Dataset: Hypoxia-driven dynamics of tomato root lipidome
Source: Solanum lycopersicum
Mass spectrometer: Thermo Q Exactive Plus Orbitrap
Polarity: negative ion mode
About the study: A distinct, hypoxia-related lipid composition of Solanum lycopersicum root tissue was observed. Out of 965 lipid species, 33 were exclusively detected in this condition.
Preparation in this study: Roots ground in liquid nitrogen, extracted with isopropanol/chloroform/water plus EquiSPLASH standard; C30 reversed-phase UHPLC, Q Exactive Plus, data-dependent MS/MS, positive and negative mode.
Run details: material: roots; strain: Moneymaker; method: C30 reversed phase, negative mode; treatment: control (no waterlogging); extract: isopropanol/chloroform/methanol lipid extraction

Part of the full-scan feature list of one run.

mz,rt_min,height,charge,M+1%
112.988,9.27,1.5e5,-,-
829.488,9.27,7.5e4,1,52
113.023,9.30,1.6e5,-,-
112.980,9.30,1.4e5,-,-
158.990,9.33,7.4e4,-,-
149.936,9.34,4.6e5,-,-
248.960,9.34,8.1e4,-,-
803.197,9.35,3.4e5,1,76
112.980,9.35,1.3e5,-,-
239.059,9.35,8.0e4,-,-
112.946,9.36,1.2e5,-,-
633.437,9.39,1.0e5,1,41
117.918,9.40,2.4e5,-,-
113.925,9.42,3.9e5,-,-
477.395,9.42,7.1e4,-,-
638.440,9.45,1.0e5,1,53
113.023,9.46,1.4e5,-,-
130.928,9.46,1.2e5,-,-
116.920,9.51,5.8e5,-,-
146.922,9.53,1.4e5,-,-
839.498,9.54,2.4e5,1,55
817.488,9.56,2.2e5,1,54
113.023,9.59,1.3e5,-,-
112.981,9.59,9.3e4,-,-
117.935,9.60,5.8e5,-,-
109.066,9.60,1.6e5,-,-
112.980,9.60,1.1e5,-,-
109.178,9.60,8.4e4,-,-
115.959,9.60,8.2e4,1,12
115.915,9.60,7.6e4,-,-
113.925,9.61,5.5e5,-,-
149.936,9.61,4.6e5,-,-
117.918,9.61,3.1e5,-,-
100.924,9.61,2.5e5,-,-
387.291,9.63,8.2e4,1,32
115.915,9.64,7.4e4,-,-
134.893,9.66,5.0e5,-,-
115.878,9.66,7.6e4,-,-
117.918,9.67,3.2e5,-,-
608.394,9.67,1.3e5,1,34
691.434,9.67,1.3e5,-,-
839.436,9.69,6.6e4,1,37
550.388,9.72,5.9e5,1,29
136.890,9.72,2.2e5,-,-
130.928,9.72,2.0e5,-,-
219.878,9.72,1.5e5,-,-
838.433,9.72,1.4e5,-,-
224.880,9.72,1.0e5,-,-
218.877,9.72,8.5e4,-,-
336.856,9.72,8.3e4,-,-
780.483,9.72,8.3e4,-,-
135.894,9.72,7.6e4,-,-
190.888,9.72,7.0e4,-,-
334.855,9.72,6.6e4,-,-
621.437,9.73,3.9e5,1,43
222.878,9.73,2.1e5,-,-
220.877,9.73,1.5e5,-,-
256.906,9.73,1.5e5,-,-
260.899,9.73,1.0e5,-,-
221.878,9.73,9.8e4,-,-
216.879,9.74,1.3e5,-,-
806.497,9.75,1.3e5,1,49
149.936,9.76,4.7e5,-,-
112.980,9.76,1.2e5,-,-
112.945,9.76,1.1e5,-,-
103.039,9.79,1.1e5,-,-
158.967,9.79,7.9e4,-,-
115.915,9.79,7.4e4,-,-
159.040,9.79,6.8e4,-,-
130.928,9.80,1.8e5,-,-
158.981,9.80,7.3e4,-,-
818.491,9.80,7.1e4,-,-
100.924,9.81,2.4e5,-,-
115.879,9.82,7.7e4,-,-
112.945,9.83,1.5e5,-,-
810.529,9.83,1.4e5,1,51
158.910,9.83,7.7e4,-,-
117.918,9.85,3.1e5,-,-
158.968,9.85,7.6e4,-,-
158.981,9.85,7.2e4,-,-
231.931,9.88,1.7e5,-,-
149.936,9.89,4.8e5,-,-
789.516,9.89,1.3e5,1,45
100.924,9.91,2.7e5,-,-
159.038,9.91,7.5e4,-,-
115.960,9.92,9.2e4,-,-
149.936,9.95,4.6e5,1,4
117.918,9.95,4.5e5,-,-
115.879,9.95,1.0e5,-,-
772.514,9.96,3.4e5,1,46
130.928,9.96,2.5e5,-,-
417.876,9.96,1.1e5,1,43
158.990,9.97,7.7e4,-,-
100.925,9.98,3.3e5,1,8
146.921,9.98,2.8e5,-,-
113.023,9.98,1.6e5,-,-
115.959,9.98,8.9e4,-,-
342.855,9.98,8.2e4,-,-
144.978,9.98,7.0e4,-,-
805.487,10.00,1.3e5,1,54
114.989,10.00,1.1e5,-,-
144.928,10.00,8.5e4,-,-
729.472,10.00,1.9e5,1,44
145.926,10.00,1.5e5,-,-
100.925,10.02,3.4e5,-,-
341.857,10.02,7.7e4,-,-
199.850,10.05,2.6e5,-,-
115.925,10.05,7.8e4,-,-
198.864,10.05,7.3e4,-,-
764.488,10.06,3.8e5,1,46
146.927,10.06,1.5e5,-,-
102.930,10.06,1.1e5,-,-
115.915,10.06,9.9e4,-,-
260.899,10.06,9.2e4,-,-
144.917,10.06,7.7e4,-,-
149.936,10.08,4.6e5,-,-
259.901,10.08,3.2e5,-,-
160.917,10.08,2.4e5,-,-
213.910,10.08,1.9e5,-,-
257.908,10.08,1.2e5,-,-
147.920,10.08,1.1e5,-,-
160.934,10.08,1.1e5,-,-
128.927,10.08,6.5e4,-,-
117.918,10.09,4.7e5,-,-
134.893,10.09,3.7e5,-,-
303.898,10.09,3.0e5,1,27
118.935,10.09,1.2e5,-,-
101.923,10.09,1.1e5,-,-
144.917,10.09,8.9e4,-,-
159.065,10.09,6.8e4,-,-
119.923,10.09,6.6e4,-,-
130.928,10.10,2.5e5,-,-
824.545,10.10,1.7e5,1,48
112.981,10.10,1.5e5,-,-
744.527,10.10,1.3e5,1,43
115.880,10.10,9.9e4,-,-
118.931,10.10,7.3e4,-,-
144.867,10.10,7.3e4,-,-
696.461,10.12,7.5e4,-,-
920.595,10.13,1.6e5,1,52
618.477,10.13,1.3e5,1,34
117.924,10.13,1.2e5,-,-
115.915,10.13,1.2e5,-,-
798.529,10.14,6.0e5,1,52
131.914,10.14,2.4e5,-,-
210.916,10.18,1.1e5,-,-
800.536,10.18,8.6e4,-,-
118.923,10.19,4.8e5,-,-
117.918,10.19,4.6e5,-,-
100.924,10.19,3.4e5,-,-
722.477,10.19,2.8e5,1,41
134.921,10.19,1.6e5,-,-
112.980,10.19,1.6e5,-,-
115.916,10.19,1.0e5,-,-
158.968,10.19,9.2e4,-,-
162.892,10.19,6.5e4,-,-
118.925,10.21,2.1e5,-,-
752.524,10.21,1.4e5,1,32
158.911,10.21,6.9e4,-,-
115.923,10.22,8.8e4,-,-
158.981,10.22,7.7e4,-,-
180.972,10.22,6.5e4,-,-
113.023,10.24,1.7e5,-,-
115.960,10.24,1.1e5,-,-
274.896,10.24,8.8e4,-,-
144.979,10.24,7.4e4,-,-
226.978,10.26,5.2e5,-,-
114.933,10.26,3.8e5,-,-
130.928,10.26,2.5e5,-,-
201.858,10.26,1.4e5,-,-
134.921,10.26,1.4e5,-,-
115.878,10.26,8.9e4,-,-
128.927,10.26,8.0e4,-,-
149.936,10.27,4.7e5,-,-
815.499,10.27,3.3e5,1,50
841.512,10.27,1.5e5,1,42
115.915,10.27,1.0e5,-,-
840.540,10.27,6.8e4,-,-
652.456,10.29,2.3e5,1,36
112.946,10.29,1.3e5,-,-
684.461,10.30,2.0e5,1,39
717.471,10.30,1.8e5,1,54
776.554,10.30,1.6e5,1,39
113.024,10.30,9.6e4,-,-
819.501,10.31,1.8e5,1,45
248.960,10.31,6.8e4,-,-
594.435,10.33,9.3e4,1,56
526.448,10.35,1.1e5,1,52
879.215,10.36,9.7e4,-,-
149.936,10.37,4.2e5,-,-
146.922,10.37,1.4e5,-,-
794.497,10.37,1.3e5,1,56
878.217,10.37,1.1e5,-,-
113.024,10.43,7.0e4,-,-
116.920,10.44,4.8e5,-,-
933.504,10.44,1.1e5,1,67
149.936,10.45,3.7e5,-,-
887.514,10.45,3.6e5,1,59
841.513,10.50,1.4e5,-,-
116.920,10.51,4.0e5,-,-
113.023,10.52,7.7e4,-,-
827.554,10.54,4.3e5,1,17
113.022,10.57,8.2e4,-,-
113.925,10.60,2.2e5,-,-
934.507,10.62,2.9e5,-,-
836.517,10.62,9.3e4,1,52
113.925,10.64,3.5e5,-,-
239.059,10.64,7.1e4,-,-
983.595,10.65,4.0e5,1,55
877.216,10.65,3.7e5,1,76
935.509,10.65,1.0e5,1,27
931.429,10.65,7.5e4,1,42
149.936,10.66,4.4e5,1,4
933.504,10.66,4.3e5,-,-
231.931,10.67,1.9e5,-,-
112.980,10.68,1.0e5,-,-
789.515,10.68,8.2e4,1,44
113.925,10.70,3.9e5,-,-
142.928,10.70,3.0e5,-,-
200.858,10.70,1.5e5,-,-
112.981,10.70,1.2e5,-,-
112.945,10.70,1.1e5,-,-
134.921,10.70,9.2e4,-,-
798.529,10.70,7.6e4,1,54
258.901,10.72,3.5e5,-,-
117.918,10.72,2.4e5,-,-
101.932,10.72,2.2e5,-,-
112.980,10.72,1.2e5,-,-
739.457,10.72,8.7e4,-,-
112.987,10.72,7.7e4,-,-
212.910,10.73,4.5e5,-,-
226.978,10.73,1.3e5,-,-
131.914,10.73,1.3e5,-,-
259.901,10.73,8.1e4,-,-
303.898,10.73,6.5e4,1,25
113.023,10.74,1.5e5,-,-
112.946,10.75,7.5e4,-,-
134.893,10.76,3.1e5,-,-
812.545,10.76,1.7e5,-,-
113.024,10.77,8.9e4,-,-
782.498,10.77,7.0e4,1,65
756.482,10.78,3.0e5,1,43
136.890,10.78,1.2e5,-,-
600.467,10.84,8.7e4,1,38
740.527,10.84,6.6e4,1,58
149.936,10.85,4.2e5,-,-
819.502,10.86,1.8e5,1,43
134.893,10.89,3.5e5,-,-
113.023,10.90,1.2e5,-,-
710.477,10.91,1.1e5,1,45
813.548,10.91,8.6e4,1,34
369.337,10.92,2.2e5,1,29
791.531,10.93,9.5e4,-,-
836.417,10.94,1.1e5,1,59
736.561,10.94,8.2e4,1,46
698.477,10.99,4.4e5,1,40
885.422,10.99,7.7e4,-,-
113.925,11.04,3.6e5,-,-
769.503,11.07,4.4e5,1,45
774.529,11.07,3.7e5,-,-
146.922,11.07,1.6e5,-,-
731.487,11.08,2.0e5,1,45
843.412,11.08,1.8e5,1,62
829.513,11.08,1.1e5,1,55
115.916,11.08,7.5e4,-,-
766.503,11.09,2.4e5,1,54
158.968,11.11,9.3e4,-,-
115.915,11.11,7.2e4,-,-
134.893,11.13,3.3e5,-,-
113.925,11.14,5.4e5,-,-
117.918,11.14,3.1e5,-,-
100.924,11.14,2.1e5,-,-
740.488,11.14,1.0e5,1,49
838.561,11.16,5.5e5,1,45
115.960,11.16,6.5e4,-,-
149.936,11.18,4.5e5,-,-
112.945,11.18,9.4e4,-,-
117.918,11.19,3.4e5,-,-
130.928,11.19,2.2e5,-,-
103.039,11.19,1.1e5,-,-
115.879,11.20,7.8e4,-,-
160.973,11.20,5.2e5,1,4
112.980,11.20,1.1e5,-,-
115.915,11.20,8.4e4,-,-
780.519,11.20,6.9e4,1,44
159.978,11.22,5.5e5,-,-
158.967,11.22,1.2e5,-,-
159.038,11.22,9.5e4,-,-
115.959,11.22,7.7e4,-,-
158.981,11.23,1.0e5,-,-
775.533,11.24,4.4e5,1,45
748.514,11.24,1.9e5,-,-
858.468,11.24,1.8e5,1,63
870.526,11.24,1.6e5,1,69
750.512,11.24,7.8e4,-,-
160.978,11.25,2.1e5,1,10
812.462,11.25,7.3e4,1,58
158.969,11.25,9.9e4,-,-
749.517,11.26,9.1e4,-,-
815.461,11.26,7.3e4,-,-
149.936,11.27,4.6e5,-,-
112.980,11.28,7.6e4,-,-
113.925,11.30,5.4e5,-,-
113.023,11.30,1.2e5,-,-
101.932,11.32,3.7e5,-,-
160.917,11.32,1.9e5,-,-
117.924,11.32,1.1e5,-,-
158.980,11.32,7.6e4,-,-
115.923,11.33,8.1e4,-,-
102.931,11.33,8.1e4,-,-
190.920,11.33,7.6e4,-,-
112.980,11.35,1.4e5,-,-
149.936,11.36,4.6e5,-,-
114.933,11.36,3.5e5,-,-
724.493,11.36,3.2e5,1,45
112.946,11.36,1.4e5,-,-
112.987,11.36,1.1e5,-,-
158.910,11.36,9.7e4,-,-
131.914,11.37,2.0e5,-,-
795.528,11.37,7.0e4,-,-
113.988,11.39,4.4e5,-,-
226.978,11.39,4.2e5,1,6
117.918,11.39,4.0e5,-,-
134.893,11.39,3.2e5,-,-
145.930,11.39,2.6e5,-,-
817.514,11.39,2.4e5,1,51
118.926,11.39,1.8e5,-,-
213.910,11.39,1.5e5,1,11
728.478,11.39,1.1e5,1,47
256.906,11.39,1.0e5,-,-
210.916,11.39,9.6e4,-,-
118.935,11.39,9.6e4,-,-
101.923,11.39,8.8e4,-,-
101.940,11.39,8.4e4,-,-
160.934,11.39,8.2e4,-,-
705.472,11.39,6.8e4,1,43
133.922,11.41,5.2e5,1,9
200.858,11.41,4.9e5,-,-
118.923,11.41,3.4e5,-,-
259.901,11.41,2.8e5,-,-
130.928,11.41,2.3e5,-,-
303.899,11.41,1.9e5,1,21
199.850,11.41,1.7e5,-,-
134.921,11.41,1.3e5,-,-
201.858,11.41,1.2e5,-,-
114.988,11.41,1.1e5,-,-
342.855,11.41,8.6e4,-,-
260.899,11.41,8.5e4,-,-
682.488,11.41,7.1e4,1,43
417.876,11.41,6.5e4,1,31
112.980,11.43,1.4e5,-,-
115.960,11.43,7.9e4,-,-
750.508,11.44,2.3e5,1,38
770.498,11.44,2.2e5,1,35
113.023,11.44,1.6e5,-,-
112.988,11.44,1.5e5,-,-
754.540,11.44,6.6e4,1,58
796.513,11.45,2.6e5,1,41
173.925,11.45,8.9e4,-,-
158.990,11.45,7.2e4,-,-
146.922,11.52,1.4e5,-,-
113.023,11.60,8.3e4,-,-
116.920,11.65,2.7e5,-,-
766.543,11.65,7.1e4,-,-
146.922,11.66,1.2e5,-,-
790.551,11.68,1.5e5,-,-
142.928,11.76,1.6e5,-,-
889.531,11.78,6.6e4,1,48
113.925,11.79,2.3e5,-,-
146.922,11.79,1.2e5,-,-
935.520,11.79,8.6e4,1,74
742.548,11.81,4.0e5,1,45
985.611,11.81,3.1e5,1,57
856.525,11.81,7.6e4,1,62
959.595,11.82,4.4e5,1,56
116.920,11.83,4.2e5,-,-
719.487,11.83,2.1e5,-,-
113.023,11.83,9.8e4,-,-
720.491,11.85,9.0e4,-,-
112.980,11.85,8.1e4,-,-
741.472,11.87,1.2e5,1,45
146.922,11.88,1.3e5,-,-
715.456,11.88,8.6e4,1,44
669.450,11.89,5.2e5,1,41
134.893,11.89,1.3e5,-,-
784.514,11.91,4.4e5,1,47
146.922,11.91,1.4e5,-,-
112.945,11.91,1.1e5,-,-
112.980,11.92,1.0e5,-,-
886.536,11.93,5.0e5,1,66
149.936,11.93,4.2e5,-,-
840.546,11.93,1.7e5,1,47
726.550,11.93,1.2e5,-,-
113.023,11.93,1.1e5,-,-
814.561,11.93,1.1e5,1,51
758.498,11.94,6.0e5,-,-
117.935,11.94,3.5e5,-,-
146.922,11.94,1.3e5,-,-
112.980,11.94,9.0e4,-,-
767.532,11.96,1.7e5,1,42
